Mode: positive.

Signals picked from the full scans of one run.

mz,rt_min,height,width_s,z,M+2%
186.969,4.77,1.6e1,4,-,-
158.009,4.77,9.1e0,5,-,-
128.961,4.79,2.8e1,5,-,-
201.012,4.79,1.7e1,6,-,-
102.099,4.79,1.6e1,5,-,-
788.241,4.79,1.4e1,4,-,-
578.173,4.79,4.7e1,4,-,-
581.165,4.79,1.3e1,6,-,-
112.020,4.79,1.3e1,3,-,-
596.188,4.80,5.1e1,7,-,-
113.969,4.81,5.1e1,19,-,-
207.075,4.82,4.7e1,3,-,-
375.015,4.82,4.1e1,4,-,-
758.360,4.82,3.9e1,3,-,-
165.062,4.83,4.2e1,3,-,-
854.147,4.84,4.8e1,5,-,-
855.164,4.84,4.6e1,3,-,-
678.104,4.84,2.0e1,4,-,-
857.167,4.84,1.5e1,5,-,-
833.238,4.85,3.3e1,4,-,-
195.074,4.85,2.4e1,3,-,-
1572.469,4.85,4.5e1,3,-,-
1624.383,4.85,2.2e1,3,-,-
1482.430,4.85,1.1e1,3,-,-
1264.366,4.86,4.3e1,3,-,-
814.182,4.86,1.0e1,3,-,-
773.593,4.87,5.7e1,4,-,-
775.749,4.87,3.2e1,4,-,-
648.084,4.87,2.8e1,5,-,-
1564.346,4.87,2.7e1,4,1,-
786.217,4.87,2.3e1,3,-,-
211.148,4.87,1.3e1,5,-,-
793.208,4.88,5.1e1,5,-,-
797.686,4.88,3.3e1,5,-,-
565.177,4.88,3.0e1,4,-,-
770.693,4.88,2.6e1,5,-,-
776.875,4.88,1.6e1,4,-,-
1563.395,4.88,1.2e1,3,-,-
128.958,4.89,3.3e1,17,-,-
413.074,4.89,2.2e1,5,-,-
624.299,4.90,5.2e1,5,-,-
578.165,4.90,2.6e1,3,-,-
579.056,4.90,1.1e1,3,-,-
651.101,4.90,8.1e0,5,-,-
710.135,4.90,1.0e1,4,-,-
625.197,4.91,5.0e1,4,-,-
201.016,4.91,1.5e1,4,-,-
110.025,4.91,1.0e1,5,-,-
464.140,4.92,1.7e1,4,-,-
684.208,4.92,1.2e1,4,-,-
578.177,4.94,5.0e1,3,-,-
225.086,4.94,4.5e1,3,-,-
596.173,4.95,3.6e1,10,-,-
186.966,4.95,2.0e1,4,-,-
707.237,4.95,1.1e1,5,-,-
158.010,4.95,9.1e0,4,-,-
130.973,4.96,3.1e1,21,-,-
111.023,4.96,3.1e1,15,-,-
597.271,4.96,1.6e1,3,-,-
155.008,4.96,2.5e1,9,-,-
565.180,4.96,2.1e1,5,-,-
325.110,4.96,1.3e1,5,-,-
183.203,4.97,1.6e1,4,-,-
624.286,4.98,5.4e1,4,-,-
201.013,4.98,1.4e1,4,-,-
100.513,4.99,1.0e1,6,-,-
690.210,5.00,2.8e1,3,-,-
169.983,5.00,8.8e0,6,-,-
515.198,5.02,3.4e1,2,-,-
185.990,5.02,1.1e1,2,-,-
110.020,5.02,1.0e1,6,-,-
209.164,5.03,4.3e1,4,-,-
736.148,5.03,2.0e1,4,-,-
186.963,5.03,1.6e1,4,-,-
493.142,5.04,4.8e1,5,-,-
534.225,5.04,2.6e1,4,-,-
540.246,5.04,2.3e1,4,-,-
237.125,5.04,2.1e1,3,-,-
569.190,5.05,2.8e1,3,-,-
110.026,5.05,1.2e1,5,-,-
675.212,5.07,9.1e0,3,-,-
111.989,5.07,1.0e1,5,-,-
689.231,5.08,3.5e1,2,-,-
112.019,5.08,1.8e1,10,-,-
531.129,5.08,1.0e1,3,-,-
158.007,5.09,8.5e0,7,-,-
177.055,5.10,1.3e1,3,-,-
442.242,5.11,4.9e1,3,-,-
130.970,5.11,3.3e1,10,-,-
127.050,5.11,1.6e1,3,-,-
145.053,5.11,1.4e1,3,-,-
351.080,5.12,3.6e1,5,-,-
358.286,5.12,1.8e1,5,-,-
552.271,5.13,5.5e1,6,-,-
570.209,5.13,3.8e1,3,-,-
128.956,5.13,2.8e1,10,-,-
143.966,5.13,9.1e0,2,-,-
112.023,5.14,1.3e1,4,-,-
393.217,5.15,5.4e1,4,-,-
825.155,5.15,1.6e1,3,-,-
158.967,5.16,5.5e1,12,-,-
803.245,5.16,3.4e1,5,-,-
186.964,5.16,2.1e1,15,-,-
641.213,5.17,1.6e1,3,-,-
550.252,5.18,3.2e1,4,-,-
336.196,5.18,2.9e1,4,-,-
601.188,5.19,4.2e1,3,-,-
297.232,5.19,2.9e1,3,-,-
110.025,5.19,1.2e1,4,-,-
113.969,5.20,5.4e1,19,-,-
112.018,5.21,1.7e1,5,-,-
182.992,5.22,1.6e1,4,-,-
778.275,5.23,3.5e1,3,-,-
130.971,5.23,2.7e1,4,-,-
409.177,5.23,2.0e1,4,-,-
105.038,5.23,2.8e1,2,-,-
551.266,5.23,1.6e1,5,-,-
796.314,5.24,3.3e1,4,-,-
169.983,5.25,9.1e0,5,-,-
100.513,5.25,8.1e0,9,-,-
391.197,5.26,1.2e1,6,-,-
595.163,5.28,9.2e0,4,-,-
128.960,5.29,2.7e1,3,-,-
332.102,5.29,2.4e1,4,-,-
1970.532,5.29,2.3e1,3,-,-
1042.176,5.29,1.3e1,4,1,-
470.066,5.29,9.1e0,5,-,-
757.218,5.29,5.7e1,4,-,-
1530.322,5.29,4.7e1,4,1,-
1477.419,5.29,3.7e1,3,-,-
102.097,5.29,2.6e1,27,-,-
636.057,5.29,1.4e1,3,-,-
757.205,5.30,5.4e1,4,-,-
525.139,5.30,4.9e1,7,-,-
829.203,5.31,5.7e1,6,1,-
589.091,5.31,2.4e1,6,-,-
1008.205,5.31,1.5e1,4,-,-
756.349,5.31,1.3e1,4,-,-
509.139,5.32,2.4e1,5,-,-
541.126,5.32,1.7e1,4,-,-
799.183,5.32,1.2e1,3,-,-
507.124,5.33,4.6e1,2,-,-
550.256,5.33,1.2e1,4,-,-
639.183,5.33,1.2e1,4,-,-
845.227,5.34,3.1e1,6,-,-
993.296,5.34,2.5e1,4,-,-
137.102,5.35,3.0e1,4,-,-
266.076,5.36,2.5e1,3,-,-
479.296,5.37,1.0e1,4,-,-
671.198,5.37,1.0e1,7,-,-
128.956,5.38,3.0e1,7,-,-
115.965,5.38,9.1e0,10,-,-
341.148,5.38,9.0e0,4,-,-
169.990,5.39,8.8e0,3,-,-
155.004,5.39,3.2e1,7,-,-
130.973,5.39,3.1e1,5,-,-
836.287,5.39,2.5e1,4,-,-
442.265,5.39,1.3e1,4,-,-
479.138,5.40,2.1e1,5,-,-
347.087,5.41,3.1e1,4,-,-
522.250,5.41,1.5e1,2,-,-
100.510,5.41,9.1e0,5,-,-
102.094,5.42,2.1e1,9,-,-
186.961,5.42,1.6e1,3,-,-
169.986,5.42,1.2e1,3,-,-
775.216,5.43,3.6e1,4,-,-
684.207,5.43,2.4e1,3,-,-
867.280,5.43,1.7e1,6,-,-
111.024,5.44,3.9e1,12,-,-
465.235,5.44,2.3e1,3,-,-
111.988,5.44,1.3e1,8,-,-
128.959,5.45,3.7e1,12,-,-
186.967,5.46,3.0e1,6,-,-
211.109,5.46,1.3e1,5,-,-
741.222,5.47,3.6e1,6,-,-
100.514,5.47,9.1e0,4,-,-
130.973,5.48,3.3e1,16,-,-
711.204,5.49,2.5e1,3,-,-
853.246,5.49,1.1e1,5,-,-
332.100,5.50,3.2e1,2,-,-
179.074,5.50,9.1e0,4,-,-
775.201,5.51,2.3e1,5,-,-
760.221,5.52,3.6e1,5,-,-
867.298,5.52,1.1e1,5,-,-
771.235,5.53,4.9e1,7,-,-
201.011,5.53,1.4e1,4,-,-
672.215,5.54,2.8e1,4,-,-
711.214,5.54,2.8e1,4,-,-
479.137,5.54,1.6e1,5,-,-
1230.337,5.54,1.0e1,3,-,-
835.285,5.55,4.7e1,3,-,-
772.226,5.55,3.2e1,5,-,-
742.262,5.56,2.4e1,5,-,-
802.244,5.56,5.5e1,5,-,-
317.260,5.57,5.7e1,3,-,-
595.308,5.57,5.5e1,4,-,-
592.225,5.57,3.0e1,4,-,-
115.969,5.59,1.0e1,3,-,-
743.239,5.61,2.2e1,6,-,-
468.246,5.61,3.3e1,4,-,-
172.003,5.61,1.0e1,9,-,-
102.096,5.62,2.9e1,23,-,-
822.330,5.62,1.6e1,5,-,-
804.299,5.62,1.3e1,6,-,-
139.992,5.63,1.4e1,4,-,-
113.969,5.64,5.1e1,35,-,-
100.514,5.64,8.1e0,6,-,-
563.305,5.65,3.3e1,4,-,-
829.214,5.65,1.4e1,4,-,-
798.318,5.66,1.6e1,3,-,-
155.010,5.67,3.0e1,8,-,-
185.989,5.67,1.7e1,5,-,-
800.218,5.67,1.5e1,4,-,-
568.192,5.68,4.3e1,4,-,-
877.264,5.68,1.2e1,4,-,-
110.020,5.69,1.6e1,5,-,-
111.987,5.70,1.7e1,5,-,-
177.058,5.70,1.3e1,5,-,-
822.273,5.72,1.5e1,5,-,-
773.269,5.72,4.5e1,6,-,-
128.958,5.72,3.9e1,10,-,-
185.999,5.72,8.5e0,2,-,-
186.972,5.73,2.4e1,5,-,-
114.971,5.73,8.9e0,3,-,-
130.977,5.74,3.3e1,4,-,-
494.156,5.74,1.8e1,5,-,-
115.968,5.74,1.1e1,4,-,-
831.233,5.74,9.1e0,3,-,-
159.973,5.74,8.1e0,8,-,-
155.008,5.76,3.2e1,6,-,-
112.018,5.76,2.0e1,11,-,-
330.088,5.77,3.2e1,4,-,-
169.980,5.78,1.0e1,6,-,-
309.233,5.78,1.2e1,3,-,-
128.955,5.80,4.2e1,5,-,-
1125.337,5.80,8.1e0,5,-,-
719.229,5.81,3.4e1,4,-,-
407.184,5.82,2.4e1,3,-,-
515.200,5.82,1.3e1,3,-,-
182.995,5.83,2.1e1,11,-,-
185.985,5.83,1.5e1,5,-,-
468.259,5.83,1.8e1,5,-,-
1050.397,5.83,1.0e1,5,-,-
100.512,5.83,8.8e0,4,-,-
130.973,5.84,2.9e1,5,-,-
210.034,5.85,3.0e1,4,-,-
351.081,5.85,2.0e1,4,-,-
165.033,5.85,1.4e1,2,-,-
213.152,5.85,1.3e1,4,-,-
745.238,5.86,1.0e1,3,-,-
171.155,5.88,1.8e1,4,-,-
329.993,5.89,5.4e1,3,-,-
121.031,5.89,3.0e1,3,-,-
493.141,5.89,2.2e1,3,-,-
527.172,5.91,3.1e1,3,-,-
115.967,5.91,1.4e1,10,-,-
689.224,5.92,5.2e1,5,-,-
1023.640,5.92,2.2e1,6,-,-
1462.452,5.92,2.1e1,4,-,-
1469.829,5.93,1.7e1,4,-,-
111.987,5.93,1.6e1,13,-,-
660.207,5.93,1.4e1,3,-,-
1027.331,5.93,1.4e1,3,-,-
100.511,5.93,9.7e0,5,-,-
130.970,5.94,3.3e1,11,-,-
829.311,5.94,1.0e1,4,-,-
1463.737,5.95,2.9e1,3,-,-
186.962,5.96,2.7e1,7,-,-
185.989,5.97,1.8e1,18,-,-
130.974,5.99,3.3e1,4,-,-
201.016,5.99,2.2e1,6,-,-
1310.388,5.99,1.3e1,5,-,-
159.975,6.00,1.1e1,6,-,-
422.235,6.01,9.2e0,5,-,-
158.966,6.02,5.8e1,7,-,-
631.174,6.02,5.0e1,5,1,-
142.968,6.02,9.1e0,9,-,-
155.003,6.03,3.6e1,3,-,-
701.223,6.03,3.5e1,4,-,-
130.970,6.03,3.2e1,5,-,-
112.021,6.03,2.2e1,13,-,-
100.514,6.04,1.3e1,8,-,-
599.133,6.05,3.2e1,5,-,-
182.991,6.05,1.9e1,4,-,-
493.144,6.05,1.6e1,4,-,-
186.966,6.06,2.8e1,4,-,-
143.970,6.06,9.1e0,4,-,-
777.226,6.07,1.4e1,3,-,-
761.201,6.08,2.5e1,3,-,-
673.244,6.09,1.2e1,4,-,-
155.000,6.11,3.1e1,4,-,-
112.020,6.13,1.5e1,4,-,-
829.307,6.14,2.9e1,3,-,-
817.234,6.14,1.3e1,6,-,-
211.141,6.15,2.1e1,6,-,-
570.340,6.16,1.6e1,5,-,-
155.007,6.19,3.2e1,12,-,-
111.023,6.20,5.4e1,32,-,-
102.095,6.20,2.3e1,9,-,-
110.023,6.20,1.4e1,6,-,-
659.211,6.21,3.5e1,4,1,-
478.158,6.21,2.3e1,3,-,-
142.965,6.21,1.1e1,5,-,-
558.182,6.22,5.1e1,3,-,-
796.276,6.22,1.8e1,5,-,-
796.263,6.22,1.7e1,5,-,-
115.077,6.23,2.4e1,3,-,-
177.064,6.23,1.1e1,4,-,-
115.972,6.24,1.4e1,10,-,-
509.161,6.26,2.7e1,5,-,-
479.144,6.27,1.6e1,6,-,-
197.162,6.30,3.7e1,3,-,-
130.973,6.30,3.3e1,21,-,-
100.514,6.30,1.4e1,6,-,-
114.975,6.30,1.0e1,5,-,-
481.329,6.31,5.4e1,6,1,-
431.146,6.31,4.2e1,5,-,-
149.958,6.32,8.8e0,7,-,-
613.168,6.33,4.6e1,4,-,-
612.193,6.33,2.6e1,3,-,-
847.252,6.33,1.0e1,4,-,-
475.144,6.33,2.2e1,5,-,-
439.124,6.33,1.1e1,2,-,-
478.163,6.35,4.8e1,5,-,-
127.039,6.35,8.3e0,5,-,-
442.276,6.36,4.5e1,4,-,-
128.957,6.36,4.4e1,16,-,-
186.970,6.37,2.2e1,5,-,-
283.248,6.37,1.7e1,6,-,-
143.968,6.37,9.1e0,4,-,-
858.289,6.38,3.3e1,3,-,-
1539.485,6.38,3.3e1,3,-,-
806.213,6.38,3.3e1,4,-,-
670.189,6.38,1.2e1,3,-,-
865.251,6.38,8.1e0,3,-,-
877.214,6.38,8.1e0,4,-,-
817.209,6.38,4.6e1,3,1,-
281.236,6.38,4.6e1,4,-,-
803.237,6.38,3.2e1,5,-,-
807.702,6.38,2.2e1,3,-,-
766.240,6.38,1.1e1,5,-,-
810.288,6.39,5.3e1,6,-,-
255.219,6.39,4.8e1,4,-,-
177.059,6.39,3.2e1,4,-,-
1575.533,6.39,2.1e1,4,-,-
401.162,6.39,1.6e1,4,-,-
874.189,6.40,4.6e1,4,-,-
102.097,6.41,2.6e1,13,-,-
201.014,6.43,2.1e1,7,-,-
111.523,6.44,9.5e0,10,-,-
149.140,6.44,1.5e1,4,-,-
185.991,6.44,1.4e1,9,-,-
677.285,6.45,8.1e0,4,-,-
113.967,6.46,5.5e1,4,-,-
731.223,6.46,1.3e1,3,-,-
159.973,6.47,9.1e0,5,-,-
169.983,6.50,1.3e1,7,-,-
115.963,6.51,1.0e1,3,-,-
114.976,6.51,9.1e0,4,-,-
139.994,6.54,1.2e1,12,-,-
142.966,6.55,1.1e1,6,-,-
155.007,6.59,3.3e1,6,-,-
182.988,6.59,2.4e1,4,-,-
730.398,6.59,1.3e1,4,-,-
145.931,6.59,8.7e0,5,-,-
801.314,6.60,2.7e1,4,-,-
567.328,6.60,4.8e1,3,-,-
513.311,6.60,2.3e1,4,-,-
283.256,6.60,1.3e1,3,-,-
112.966,6.61,9.1e0,9,-,-
729.398,6.65,1.8e1,2,-,-
226.106,6.65,1.3e1,5,-,-
128.961,6.65,4.1e1,4,-,-
130.972,6.65,3.9e1,16,-,-
102.093,6.65,2.0e1,4,-,-
800.304,6.67,1.8e1,4,-,-
111.522,6.69,1.2e1,7,-,-
158.007,6.70,1.4e1,4,-,-
158.017,6.71,1.2e1,5,-,-
557.176,6.71,5.0e1,5,-,-
317.259,6.71,1.3e1,5,-,-
838.298,6.72,3.5e1,5,-,-
115.973,6.73,1.7e1,7,-,-
112.959,6.73,1.0e1,6,-,-
110.022,6.74,1.8e1,13,-,-
112.020,6.75,2.2e1,6,-,-
100.513,6.76,1.9e1,6,-,-
143.963,6.76,9.1e0,9,-,-
155.006,6.79,3.5e1,13,-,-
102.097,6.81,2.4e1,14,-,-
115.969,6.81,1.4e1,7,-,-
112.020,6.82,2.8e1,21,-,-
201.015,6.82,2.5e1,8,-,-
169.984,6.82,1.2e1,4,-,-
112.964,6.83,1.1e1,5,-,-
142.966,6.84,1.6e1,9,-,-
285.177,6.85,2.1e1,6,-,-
111.528,6.87,9.1e0,5,-,-
115.969,6.88,1.8e1,6,-,-
599.163,6.89,1.2e1,5,-,-
